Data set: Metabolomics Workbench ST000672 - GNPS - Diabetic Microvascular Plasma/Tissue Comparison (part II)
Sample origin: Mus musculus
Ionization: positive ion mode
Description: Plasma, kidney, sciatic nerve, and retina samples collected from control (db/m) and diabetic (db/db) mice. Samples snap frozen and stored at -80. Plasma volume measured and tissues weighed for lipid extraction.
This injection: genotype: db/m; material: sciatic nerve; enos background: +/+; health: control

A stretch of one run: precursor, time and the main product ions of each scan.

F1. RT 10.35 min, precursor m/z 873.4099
184.072 999
575.501 207
576.502 136
601.514 111
185.078 90
577.519 70
573.487 66
599.513 65
602.520 58
574.497 50

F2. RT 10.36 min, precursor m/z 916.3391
916.336 999
611.878 382
612.882 348
613.887 141
610.868 30
59.064 12
614.898 8

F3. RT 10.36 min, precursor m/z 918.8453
918.843 999
88.113 239
613.891 192
614.895 64
612.883 17
858.760 14
602.520 7
576.504 5

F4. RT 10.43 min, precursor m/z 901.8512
602.517 999
601.514 817
604.533 775
884.771 719
603.530 610
600.503 355
599.500 223
866.762 125
606.547 92
898.921 77

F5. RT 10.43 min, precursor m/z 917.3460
917.340 999
612.882 601
613.883 319
602.515 72
603.527 63
617.535 61
601.513 56
619.555 54
604.532 53
611.874 46

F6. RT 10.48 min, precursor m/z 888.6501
589.514 999
591.528 738
601.514 731
603.529 693
575.499 480
615.530 465
871.768 382
617.546 250
587.500 137
573.485 76

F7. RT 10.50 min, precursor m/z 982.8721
982.870 999
881.746 105
639.483 58
965.800 41
100.113 33
184.068 31
895.700 29
965.823 24
602.547 19
552.505 18

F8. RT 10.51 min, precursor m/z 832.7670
832.764 999
535.504 816
561.521 361
815.751 206
559.505 188
573.486 159
537.522 153
575.494 127
717.675 77
691.637 75

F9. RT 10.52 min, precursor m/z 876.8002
577.513 999
603.528 940
876.793 634
859.768 230
575.499 195
605.537 182
578.531 119
578.905 95
265.251 88
579.271 78

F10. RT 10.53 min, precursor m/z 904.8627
605.537 999
604.534 956
603.530 494
887.792 165
607.552 71
606.550 65
602.521 60
576.504 34
577.505 31
901.929 30

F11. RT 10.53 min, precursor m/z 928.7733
629.547 999
601.515 767
631.562 690
911.796 251
603.531 170
184.073 71
893.795 30
627.526 29
604.534 21
605.542 21

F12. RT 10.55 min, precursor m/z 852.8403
579.522 999
578.519 892
553.507 429
552.504 427
577.516 276
551.499 177
550.487 33
581.537 28
835.757 24
580.533 21

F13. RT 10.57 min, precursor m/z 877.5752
577.513 999
578.516 979
604.533 837
603.529 761
576.503 290
575.499 198
580.532 184
860.773 136
579.530 131
606.547 100

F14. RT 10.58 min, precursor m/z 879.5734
579.523 999
578.519 710
605.538 687
580.526 678
606.542 507
604.535 378
577.512 294
581.538 99
576.502 97
603.529 80

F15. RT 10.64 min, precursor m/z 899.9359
602.519 999
600.503 646
601.512 580
882.757 444
599.499 332
184.073 117
604.533 65
603.530 62
617.550 43
864.749 40

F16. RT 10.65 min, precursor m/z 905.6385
606.547 999
605.542 910
604.534 769
603.529 474
632.566 188
607.555 180
578.520 155
888.799 136
608.558 136
602.519 110

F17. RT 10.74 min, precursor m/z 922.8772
922.870 999
88.114 289
577.527 15
919.934 11
606.544 8
862.794 7
640.539 6
605.541 6
580.541 6

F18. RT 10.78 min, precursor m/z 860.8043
860.799 999
563.535 710
561.520 370
603.529 276
587.533 222
843.772 165
601.518 133
575.500 126
589.550 107
565.557 90

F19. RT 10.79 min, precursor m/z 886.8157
589.550 999
587.536 425
184.072 347
869.789 304
601.516 194
599.501 110
591.562 58
603.530 43
563.534 29
883.754 23

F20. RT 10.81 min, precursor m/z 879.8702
606.550 999
578.519 956
580.534 814
577.517 611
605.547 584
579.531 523
552.505 50
862.788 44
608.565 33
877.001 33

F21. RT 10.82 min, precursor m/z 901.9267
602.519 999
604.534 584
601.515 550
603.531 300
884.771 241
184.073 207
600.502 38
866.765 34
185.076 24

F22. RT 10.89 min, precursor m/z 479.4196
88.113 999
89.117 217
338.277 40

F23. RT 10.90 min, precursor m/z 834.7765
577.517 999
549.487 144
561.489 86
551.500 63
563.502 58
575.496 46
240.267 34
184.072 32
535.474 30
575.519 27

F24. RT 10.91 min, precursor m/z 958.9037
659.594 999
603.531 443
631.563 436
661.605 366
941.843 228
601.511 182
660.598 168
575.501 152
685.608 114
687.623 94

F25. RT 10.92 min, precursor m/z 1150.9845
1150.987 999
877.721 199
851.709 170
853.725 137
879.740 44
597.482 40
601.517 39
577.519 30
573.486 27
599.498 27

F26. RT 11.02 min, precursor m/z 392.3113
149.023 999
150.026 501
167.033 113
280.160 58
168.037 54
71.087 33
279.158 29
113.132 20

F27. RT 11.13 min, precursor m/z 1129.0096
1129.004 999
855.739 462
575.500 214
573.486 121
577.516 109
829.725 98
599.500 85
601.516 82
603.529 50
831.739 43

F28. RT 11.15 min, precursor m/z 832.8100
832.807 999
535.540 680
559.540 474
561.557 80
717.676 78
533.526 50
691.647 26
589.588 24
731.571 24
587.571 20

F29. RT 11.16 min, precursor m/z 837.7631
837.763 999
778.604 104
654.610 52
552.501 18
653.601 17
564.496 15
750.550 14
578.514 13
774.516 13
563.507 13

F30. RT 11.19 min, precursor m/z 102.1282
102.129 999
60.048 709
60.084 305
58.068 150
74.099 97
72.084 33
57.074 16

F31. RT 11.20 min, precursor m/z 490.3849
490.388 999
100.113 789
88.114 183
391.285 89
83.088 88
318.105 63
149.026 57
414.240 36
102.133 36
55.057 35

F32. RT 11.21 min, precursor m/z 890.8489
890.846 999
593.584 980
617.584 599
591.565 427
575.501 213
619.600 173
873.822 134
603.532 80
589.554 60
577.515 42

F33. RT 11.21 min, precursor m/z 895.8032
895.800 999
836.618 108
712.624 60
690.637 16
835.617 12
810.591 9
184.071 9
892.819 9
892.948 8
711.603 7

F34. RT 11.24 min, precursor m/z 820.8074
549.483 999
547.471 794
820.817 791
549.559 604
575.503 594
547.544 539
521.450 317
523.475 316
521.526 211
762.594 208

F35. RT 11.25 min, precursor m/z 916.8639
916.856 999
619.601 752
617.583 470
899.835 173
601.520 137
645.615 87
643.600 71
603.535 57
573.484 25
575.501 20

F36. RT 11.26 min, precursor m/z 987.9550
688.629 999
604.536 550
687.627 525
603.533 366
690.645 226
970.885 160
602.521 114
689.643 99
686.614 93
714.645 74

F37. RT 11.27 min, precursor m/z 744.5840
603.532 999
629.552 366
184.073 117
339.288 99
406.307 45
727.532 44
341.304 33
727.505 28
627.519 22

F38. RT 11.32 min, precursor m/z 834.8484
561.559 999
535.544 849
563.575 310
575.577 82
519.514 61
817.799 56
589.592 52
505.498 37
577.592 29
533.528 27

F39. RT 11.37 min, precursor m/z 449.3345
449.339 999
59.063 442
88.114 47
102.130 44
366.205 24
389.245 20
366.244 14
103.127 12
432.023 12
328.931 11

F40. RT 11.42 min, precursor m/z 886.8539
886.853 999
589.590 544
587.573 333
184.074 297
869.830 82
589.521 63
601.518 60
587.504 40
615.606 22
559.551 20

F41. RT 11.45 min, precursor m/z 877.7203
578.520 999
604.534 589
577.516 546
603.531 333
576.507 72
575.501 50
580.531 49
579.531 38
860.783 31
692.660 22

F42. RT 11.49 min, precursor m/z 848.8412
575.502 999
577.590 536
549.486 467
551.501 278
575.572 220
549.559 194
577.515 144
533.528 139
589.590 93
761.585 76

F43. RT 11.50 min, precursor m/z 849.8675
576.504 999
578.593 548
575.501 460
550.489 414
577.590 243
549.485 236
552.505 233
576.578 231
577.519 201
578.521 165

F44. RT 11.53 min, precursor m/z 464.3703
74.098 999
88.113 219
447.108 208
431.083 157
102.129 151
377.271 121
147.066 113
343.020 86
88.121 58
343.036 58

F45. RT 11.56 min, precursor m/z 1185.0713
1185.068 999
885.788 192
603.533 129
911.803 75
601.517 73
883.776 71
605.548 67
631.563 38
575.501 22
577.518 22

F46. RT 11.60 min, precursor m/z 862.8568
862.853 999
591.605 420
589.589 384
563.573 317
533.525 117
575.574 92
519.511 66
577.590 60
547.545 57
535.544 46

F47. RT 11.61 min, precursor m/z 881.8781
881.871 999
808.786 129
599.497 19
879.056 15
625.512 13
577.513 9
878.936 9
742.742 7

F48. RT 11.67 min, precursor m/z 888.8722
888.871 999
617.622 470
589.591 299
589.518 101
591.605 79
533.529 67
871.848 55
547.545 55
603.607 54
561.562 46

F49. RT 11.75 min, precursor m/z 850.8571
577.517 999
551.501 434
577.590 107
576.506 76
563.575 74
591.607 71
579.525 46
535.544 45
550.491 35
549.485 33

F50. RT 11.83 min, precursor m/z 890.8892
890.884 999
619.637 181
617.620 153
591.605 152
591.531 150
547.541 137
603.605 126
561.558 115
589.591 79
605.620 75

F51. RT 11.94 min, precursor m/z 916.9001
916.901 999
617.621 259
645.653 197
573.559 90
575.575 82
631.636 77
589.589 71
561.558 68
899.877 60
617.546 60

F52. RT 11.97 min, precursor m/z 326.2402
88.113 999
326.245 560
309.208 169
309.225 104
308.199 85
102.129 73
89.114 67
284.147 62
265.954 59
107.966 55

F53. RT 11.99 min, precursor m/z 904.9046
605.544 999
603.531 502
604.532 494
561.559 138
631.566 92
577.516 88
575.571 78
605.616 75
617.623 74
589.590 61

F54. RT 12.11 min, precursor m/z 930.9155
930.909 999
872.703 664
631.563 242
603.531 153
587.574 152
631.637 141
659.668 137
589.587 113
645.652 82
913.891 65

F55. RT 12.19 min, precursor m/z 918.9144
918.917 999
575.575 336
589.590 173
619.637 98
561.560 77
645.653 64
831.580 58
631.638 55
647.669 50
901.885 47

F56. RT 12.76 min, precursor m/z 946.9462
946.948 999
603.605 212
575.575 196
589.590 115
647.668 65
561.557 54
617.622 47
845.683 39
929.927 33
88.113 32

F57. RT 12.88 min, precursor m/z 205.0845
169.965 999
163.968 919
170.966 770
186.993 714
127.956 670
187.994 533
128.957 441
122.941 308
145.053 259
84.996 215

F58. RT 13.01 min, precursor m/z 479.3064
88.113 999
89.116 239

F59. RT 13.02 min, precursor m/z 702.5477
702.542 999
339.289 323
364.261 151
419.256 106
561.522 103
313.274 97
265.252 41
390.274 38
155.010 29
311.256 25

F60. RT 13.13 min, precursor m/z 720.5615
605.546 999
720.552 363
703.526 34
579.527 28
184.073 23

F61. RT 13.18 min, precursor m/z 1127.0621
1127.064 999
827.782 147
829.797 130
601.518 75
853.798 57
575.501 46
1110.039 28
603.534 28
855.812 14
799.748 7

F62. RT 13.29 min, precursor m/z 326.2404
88.113 999
326.243 774
309.233 214
309.187 94
309.130 61
239.142 56
265.964 55
107.968 53
127.088 47
266.974 42

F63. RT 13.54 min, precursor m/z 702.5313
702.540 999
339.288 295
364.261 135
419.256 100
561.520 96
313.274 84
390.276 50
265.252 31
155.010 27
311.257 27

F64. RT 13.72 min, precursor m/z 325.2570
88.114 999
325.259 647
238.158 259
283.169 190
242.187 180
264.991 129
266.182 87
208.167 87
224.176 68
127.089 64

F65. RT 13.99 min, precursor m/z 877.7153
877.724 999
578.519 640
604.535 385
577.516 336
603.532 186
576.502 50
860.777 35
580.530 30
579.529 27
575.500 24

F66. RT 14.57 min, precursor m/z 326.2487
88.113 999
326.245 794
309.226 245
265.958 118
239.149 62
107.967 58
265.986 56
102.127 46
225.157 45
89.116 35

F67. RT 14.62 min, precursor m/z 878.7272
878.724 999
579.526 143
605.544 128
578.520 99
577.516 87
604.538 60
603.532 16
369.352 12
576.503 10
861.779 9

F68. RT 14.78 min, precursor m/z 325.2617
88.114 999
325.265 810
238.156 221
223.106 164
242.188 145
264.996 143
265.077 130
307.287 122
224.109 112
208.166 96

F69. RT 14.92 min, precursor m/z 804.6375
689.642 999
414.269 587
413.266 566
804.642 329
787.618 30

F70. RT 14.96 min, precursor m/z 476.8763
356.953 999
416.898 823
398.958 704
416.966 514
88.113 473
459.278 324
269.028 248
356.929 190
345.100 187
59.062 155

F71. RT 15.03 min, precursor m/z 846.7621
661.610 999
575.501 655
573.486 392
549.486 350
547.469 227
184.073 174
788.614 110
601.516 100
829.728 73
185.075 33

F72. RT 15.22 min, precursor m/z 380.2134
102.129 999
380.217 834
279.092 698
259.940 201
88.113 188
363.308 105
201.044 88
195.122 85
338.969 59
293.198 48

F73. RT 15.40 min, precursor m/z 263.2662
132.138 999
143.055 321
263.269 281
203.111 224
101.009 179
101.950 162
86.098 134
104.993 126
82.999 122
162.007 119

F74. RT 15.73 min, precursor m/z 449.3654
59.063 999
102.128 38
88.112 25

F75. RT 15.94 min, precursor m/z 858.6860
858.694 999
184.073 107
773.527 30
673.614 22
798.526 22
561.491 7
717.675 7
763.500 6
659.599 5
775.540 5

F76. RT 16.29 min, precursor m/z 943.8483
943.840 999
59.064 34
883.584 25
883.545 23
842.671 18
88.114 16
926.600 15
883.507 15
861.693 14
856.674 13

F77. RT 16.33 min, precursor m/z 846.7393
846.743 999
661.610 362
575.501 214
573.485 138
549.484 123
547.471 75
184.073 56
601.514 34
788.613 34
829.723 31

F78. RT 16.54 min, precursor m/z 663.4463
663.452 999
607.389 316
495.268 276
551.326 242
576.418 133
562.403 86
439.206 80
102.129 24
383.142 23
88.113 15

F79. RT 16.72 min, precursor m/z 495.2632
413.265 999
495.266 201
102.128 49
301.141 47
103.132 25

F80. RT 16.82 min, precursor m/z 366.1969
279.093 999
88.113 489
366.199 315
201.047 146
223.107 25
102.128 21

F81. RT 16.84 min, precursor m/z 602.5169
602.512 999
88.113 414
212.117 122
525.214 67
555.278 43
482.222 37
507.152 33
482.188 28
417.262 27
537.247 25

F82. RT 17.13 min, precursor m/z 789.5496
184.073 999
604.534 893
185.076 144
603.533 102
702.538 72

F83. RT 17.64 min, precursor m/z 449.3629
59.063 999
102.128 39
350.339 20

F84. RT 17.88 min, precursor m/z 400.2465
88.113 999
400.250 552
271.154 219
383.281 210
74.098 34
165.090 33
121.063 29
209.117 22
88.076 20

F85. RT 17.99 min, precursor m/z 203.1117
143.056 999
83.000 956
101.011 598
143.025 210
203.111 190
168.100 91
119.021 51
102.096 47
161.069 37
186.107 32

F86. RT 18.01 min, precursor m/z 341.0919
341.091 999
324.168 92
220.943 92
218.962 84
296.959 75
152.062 68
229.037 66
254.152 65
236.952 55
88.112 53

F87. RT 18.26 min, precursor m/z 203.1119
82.999 999
143.056 791
101.009 752
203.112 294
143.019 204
102.092 72
143.034 64
102.127 56
186.114 54
101.952 49

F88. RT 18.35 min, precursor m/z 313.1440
149.023 999
91.055 657
313.146 578
205.085 294
239.073 76
121.026 47
296.194 38
271.940 33
212.141 26
100.114 23

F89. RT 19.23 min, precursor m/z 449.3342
59.063 999
389.033 579
238.949 333
329.001 177
326.937 177
88.115 165
283.027 132
214.959 115
366.177 112
196.935 110
